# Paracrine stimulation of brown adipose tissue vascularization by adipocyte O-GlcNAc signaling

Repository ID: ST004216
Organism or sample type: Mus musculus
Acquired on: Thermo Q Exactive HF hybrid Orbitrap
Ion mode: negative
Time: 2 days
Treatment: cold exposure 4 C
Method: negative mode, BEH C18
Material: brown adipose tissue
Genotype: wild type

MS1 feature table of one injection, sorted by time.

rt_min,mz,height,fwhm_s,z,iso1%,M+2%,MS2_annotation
0.05,89.0244,4.4e5,2,-,-,-,
0.12,89.0244,4.7e5,6,-,-,-,
0.22,89.0244,4.7e5,2,-,-,-,
0.28,89.0244,4.6e5,7,-,-,-,
0.32,174.9561,4.9e5,14,-,-,-,
0.34,89.0244,4.5e5,2,-,-,-,
0.39,89.0244,4.6e5,3,-,-,-,
0.46,89.0244,4.3e5,3,-,-,-,
0.48,89.0244,4.2e5,2,-,-,-,
0.49,174.9561,4.6e5,4,-,-,-,
0.56,422.0873,8.5e5,3,1,14,3,
0.57,368.9991,5.8e5,3,1,8,-,
0.57,579.0270,4.0e5,3,1,15,-,
0.58,191.0196,2.6e7,5,1,7,1,Citric acid; C6H8O7 [M-H]-
0.58,274.0248,2.6e6,3,-,-,-,
0.58,338.9886,2.3e6,3,1,8,2,C6H13O12P2-
0.58,333.0268,1.0e6,2,1,9,-,
0.58,71.0138,7.0e5,2,1,5,-,
0.59,275.0211,1.1e7,3,1,8,2,
0.59,111.0088,2.2e6,5,-,-,-,
0.59,173.0091,1.0e6,2,-,-,-,
0.59,133.0166,6.6e5,4,-,-,-,
0.59,194.9273,6.2e5,2,-,-,-,
0.60,115.0037,1.3e7,4,1,4,1,
0.60,366.0262,4.0e6,3,1,7,5,
0.60,356.9895,1.2e6,2,-,-,-,
0.60,336.0157,5.6e5,4,-,-,-,
0.60,393.0436,4.9e5,2,-,-,-,
0.60,212.9804,3.9e5,3,-,-,-,
0.61,146.0459,1.6e7,2,1,6,1,C5H9NO4 [M-H]-
0.61,78.9590,1.2e7,2,-,-,-,
0.61,356.9990,5.8e6,3,1,6,2,C6H15O13P2-
0.61,289.0326,2.9e6,3,1,6,-,
0.61,89.0244,1.6e6,4,-,-,-,C3H5O3-
0.61,88.0403,1.1e6,2,-,-,-,
0.61,519.0509,8.6e5,2,1,15,-,
0.61,387.0094,4.0e5,3,-,-,-,
0.61,133.0142,1.0e8,4,1,4,1,C4H5O5-
0.61,96.9695,7.0e7,3,1,0,1,H2O4P-
0.61,259.0220,2.8e7,3,1,6,2,
0.61,194.9463,2.2e7,2,-,-,-,
0.61,176.9359,2.1e7,2,-,-,-,
0.61,611.1459,6.1e6,3,1,22,8,
0.61,229.0116,5.3e6,3,1,6,1,
0.61,147.0299,3.4e6,4,1,5,-,
0.61,273.0376,3.3e6,3,1,7,-,
0.61,289.1149,2.3e6,3,1,9,-,
0.61,102.0560,2.0e6,3,-,-,-,
0.61,129.0194,1.8e6,4,1,7,-,
0.61,158.9254,1.2e6,2,-,-,-,
0.61,292.9229,1.2e6,2,-,-,-,
0.61,305.0683,1.1e6,3,2,23,-,
0.61,171.0064,9.7e5,3,-,-,-,
0.61,326.9885,8.7e5,2,-,-,-,
0.61,224.0232,7.8e5,3,-,-,-,
0.61,85.0294,6.5e5,3,-,-,-,
0.61,387.0919,6.4e5,3,-,-,-,
0.61,333.0588,5.8e5,3,-,-,-,
0.61,244.0224,5.7e5,2,-,-,-,
0.61,462.0661,5.5e5,2,-,-,-,
0.61,241.0116,5.3e5,3,-,-,-,
0.61,230.5294,5.2e5,3,-,-,-,
0.61,258.0382,5.0e5,3,-,-,-,
0.61,230.0068,3.6e5,2,-,-,-,
0.62,146.0459,2.2e7,2,1,5,1,C5H9NO4 [M-H]-
0.62,188.0564,3.0e6,3,-,-,-,
0.62,324.0932,1.8e6,2,1,12,-,
0.62,134.9433,1.8e6,2,-,-,-,
0.62,168.0431,1.1e6,3,-,-,-,
0.62,606.0737,1.1e6,3,1,18,-,
0.62,196.0284,8.9e5,3,-,-,-,
0.62,300.0486,8.1e5,2,-,-,-,
0.62,296.0077,6.9e5,2,1,8,-,
0.62,211.0011,6.5e5,3,-,-,-,
0.62,140.0118,5.3e5,3,-,-,-,
0.62,280.0352,5.2e5,2,-,-,-,
0.62,445.0526,4.6e5,3,-,-,-,
0.62,160.0615,4.4e5,3,-,-,-,
0.62,387.1168,4.1e5,3,-,-,-,
0.62,218.0351,4.1e5,3,-,-,-,
0.63,124.0074,1.9e8,2,-,-,-,C2H7NO3S [M-H]-
0.63,96.9695,6.2e7,4,1,0,1,H2O4P-
0.63,132.0303,1.6e7,4,1,4,1,C4H7NO4 [M-H]-
0.63,78.9590,1.1e7,2,-,-,-,
0.63,221.9841,6.7e6,3,-,-,-,
0.63,384.0367,2.7e6,2,1,8,-,
0.63,165.0404,2.4e6,3,1,6,-,
0.63,245.0428,1.8e6,2,1,8,-,
0.63,205.0352,1.1e6,7,-,-,-,C7H9O7-
0.63,135.0299,9.5e5,3,-,-,-,
0.63,462.0816,5.9e5,3,-,-,-,
0.63,307.0730,5.6e5,2,-,-,-,
0.63,354.0262,5.0e5,2,-,-,-,
0.63,124.9914,4.7e5,2,-,-,-,
0.63,161.0456,4.6e5,6,-,-,-,
0.63,197.8078,4.5e5,2,-,-,-,
0.63,117.0194,4.2e5,4,-,-,-,
0.63,195.8107,4.1e5,2,-,-,-,
0.63,303.0322,3.9e5,3,-,-,-,
0.64,249.0218,1.5e7,3,1,4,7,
